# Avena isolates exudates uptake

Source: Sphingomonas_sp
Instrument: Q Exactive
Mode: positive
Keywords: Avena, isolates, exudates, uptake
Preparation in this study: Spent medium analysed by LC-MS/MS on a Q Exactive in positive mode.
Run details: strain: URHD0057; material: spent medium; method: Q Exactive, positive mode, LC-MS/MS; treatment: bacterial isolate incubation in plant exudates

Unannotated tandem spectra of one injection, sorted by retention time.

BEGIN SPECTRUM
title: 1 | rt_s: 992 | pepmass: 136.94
# m/z | abundance %
81.0703 | 83
81.9455 | 100
122.9648 | 100
END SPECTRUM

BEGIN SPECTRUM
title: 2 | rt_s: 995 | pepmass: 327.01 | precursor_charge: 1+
# m/z | abundance %
98.9850 | 100
174.9929 | 47
251.0008 | 17
292.2403 | 3
END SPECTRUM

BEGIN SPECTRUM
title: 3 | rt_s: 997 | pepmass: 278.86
# m/z | abundance %
57.0709 | 12
71.0865 | 5
149.0238 | 100
158.9127 | 25
167.0342 | 10
180.8947 | 16
261.1448 | 3
END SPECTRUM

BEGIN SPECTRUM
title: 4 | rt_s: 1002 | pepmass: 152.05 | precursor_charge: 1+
# m/z | abundance %
58.0662 | 16
59.0740 | 18
88.1066 | 2
144.8708 | 1
152.0477 | 100
END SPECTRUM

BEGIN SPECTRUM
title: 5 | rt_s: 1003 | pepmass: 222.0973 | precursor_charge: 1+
# m/z | abundance %
103.0396 | 3
120.0661 | 2
158.0814 | 13
176.0922 | 53
177.0957 | 2
186.0766 | 10
222.0978 | 100
END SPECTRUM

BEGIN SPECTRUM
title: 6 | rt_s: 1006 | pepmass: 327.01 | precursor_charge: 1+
# m/z | abundance %
98.9850 | 100
174.9927 | 42
251.0011 | 16
289.3035 | 3
END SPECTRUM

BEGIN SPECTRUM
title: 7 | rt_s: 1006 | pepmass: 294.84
# m/z | abundance %
68.0674 | 3
158.9126 | 6
160.0609 | 29
161.0643 | 24
174.8869 | 100
175.9682 | 4
184.0197 | 6
196.8687 | 30
217.1770 | 3
240.0837 | 4
END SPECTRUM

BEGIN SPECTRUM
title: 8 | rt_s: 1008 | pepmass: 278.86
# m/z | abundance %
57.0709 | 12
71.0867 | 6
149.0239 | 100
158.9132 | 31
167.0345 | 10
180.8949 | 25
261.1456 | 4
END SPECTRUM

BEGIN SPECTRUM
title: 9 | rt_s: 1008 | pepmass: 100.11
# m/z | abundance %
55.0554 | 26
59.0615 | 100
60.0455 | 4
72.0819 | 8
83.0865 | 67
100.1128 | 19
END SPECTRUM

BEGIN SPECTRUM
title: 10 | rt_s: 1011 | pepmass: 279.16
# m/z | abundance %
57.0710 | 10
71.0866 | 4
149.0239 | 100
150.0269 | 4
158.9133 | 33
167.0349 | 9
180.8949 | 24
261.1454 | 3
END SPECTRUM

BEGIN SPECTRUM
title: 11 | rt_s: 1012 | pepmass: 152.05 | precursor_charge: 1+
# m/z | abundance %
58.0662 | 15
59.0740 | 23
73.9506 | 1
88.1065 | 1
89.0608 | 2
102.0481 | 1
134.0601 | 1
152.0477 | 100
END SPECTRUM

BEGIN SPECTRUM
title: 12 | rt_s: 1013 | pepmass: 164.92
# m/z | abundance %
119.0197 | 40
124.0242 | 6
126.0129 | 5
137.0293 | 6
140.0402 | 5
142.0355 | 100
153.0888 | 5
154.0245 | 5
160.0463 | 11
164.9211 | 68
END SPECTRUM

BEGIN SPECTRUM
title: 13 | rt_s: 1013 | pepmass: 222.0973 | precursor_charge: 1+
# m/z | abundance %
74.0610 | 2
103.0397 | 7
120.0661 | 3
149.0247 | 2
158.0820 | 10
176.0925 | 50
186.0761 | 11
222.0981 | 100
END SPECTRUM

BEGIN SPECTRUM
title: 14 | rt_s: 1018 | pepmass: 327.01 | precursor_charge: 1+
# m/z | abundance %
98.9851 | 100
144.9282 | 11
164.9208 | 12
174.9928 | 45
212.8366 | 4
251.0014 | 16
END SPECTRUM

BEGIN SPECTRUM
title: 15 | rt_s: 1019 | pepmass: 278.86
# m/z | abundance %
57.0711 | 4
149.0240 | 100
158.9128 | 20
167.0343 | 12
180.8951 | 18
END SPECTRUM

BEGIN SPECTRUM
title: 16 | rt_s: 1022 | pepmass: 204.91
# m/z | abundance %
57.0710 | 6
62.9829 | 4
116.0536 | 5
149.0239 | 39
164.9212 | 100
204.9140 | 14
END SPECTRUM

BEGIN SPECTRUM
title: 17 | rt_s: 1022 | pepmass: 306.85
# m/z | abundance %
164.9210 | 100
219.1752 | 20
306.8529 | 65
END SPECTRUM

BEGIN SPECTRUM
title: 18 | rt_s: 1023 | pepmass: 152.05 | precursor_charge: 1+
# m/z | abundance %
58.0663 | 15
59.0740 | 19
60.9217 | 2
65.0428 | 2
67.0678 | 2
78.9431 | 2
88.9834 | 2
93.0705 | 2
122.9417 | 2
129.9892 | 2
152.0479 | 100
END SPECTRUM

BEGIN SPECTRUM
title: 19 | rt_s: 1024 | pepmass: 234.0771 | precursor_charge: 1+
# m/z | abundance %
112.0740 | 13
128.9541 | 100
144.9936 | 59
212.8367 | 4
234.0785 | 43
END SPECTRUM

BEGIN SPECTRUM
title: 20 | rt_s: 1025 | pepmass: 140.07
# m/z | abundance %
56.9661 | 2
74.0975 | 50
98.9762 | 18
114.0896 | 2
116.9867 | 18
134.9970 | 16
140.0688 | 100
END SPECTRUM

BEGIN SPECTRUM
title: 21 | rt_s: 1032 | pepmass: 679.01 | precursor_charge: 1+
# m/z | abundance %
104.9930 | 17
128.9542 | 6
186.9961 | 52
268.9993 | 100
351.0039 | 7
433.0070 | 21
515.0099 | 31
END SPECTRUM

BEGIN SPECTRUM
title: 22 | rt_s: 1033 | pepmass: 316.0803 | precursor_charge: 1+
# m/z | abundance %
128.9541 | 71
144.9935 | 12
234.0778 | 100
234.9185 | 48
235.0814 | 4
252.9275 | 4
END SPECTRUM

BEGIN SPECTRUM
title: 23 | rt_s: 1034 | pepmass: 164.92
# m/z | abundance %
62.9828 | 8
119.0196 | 8
120.0345 | 2
142.0356 | 11
160.0470 | 2
164.9211 | 100
END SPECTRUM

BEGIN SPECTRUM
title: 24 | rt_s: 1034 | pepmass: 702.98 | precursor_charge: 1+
# m/z | abundance %
104.9930 | 5
128.9541 | 100
292.9607 | 100
374.9644 | 23
456.9681 | 13
538.9707 | 21
620.9684 | 7
END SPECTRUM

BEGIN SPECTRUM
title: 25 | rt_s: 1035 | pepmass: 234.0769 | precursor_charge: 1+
# m/z | abundance %
112.0739 | 22
128.9541 | 94
144.9935 | 100
193.1321 | 4
234.0776 | 74
END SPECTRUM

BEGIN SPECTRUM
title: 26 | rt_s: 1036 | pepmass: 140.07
# m/z | abundance %
74.0974 | 49
98.9762 | 11
114.0896 | 6
116.9866 | 13
134.9968 | 10
140.0688 | 100
END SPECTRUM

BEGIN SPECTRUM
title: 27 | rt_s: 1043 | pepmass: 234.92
# m/z | abundance %
112.0741 | 6
128.9542 | 100
144.9937 | 25
END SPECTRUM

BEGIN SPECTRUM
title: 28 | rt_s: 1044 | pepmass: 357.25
# m/z | abundance %
72.0818 | 5
128.9542 | 12
142.0861 | 2
170.0822 | 1
229.1554 | 5
234.9190 | 1
274.9113 | 24
298.1770 | 1
357.2510 | 100
END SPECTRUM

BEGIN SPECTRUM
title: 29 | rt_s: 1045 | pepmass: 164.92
# m/z | abundance %
62.9829 | 32
72.9207 | 7
119.0196 | 13
142.0358 | 64
164.9207 | 100
END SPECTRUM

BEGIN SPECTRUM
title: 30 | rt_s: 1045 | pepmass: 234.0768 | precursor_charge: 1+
# m/z | abundance %
112.0740 | 8
128.9541 | 100
144.9935 | 27
234.0777 | 18
END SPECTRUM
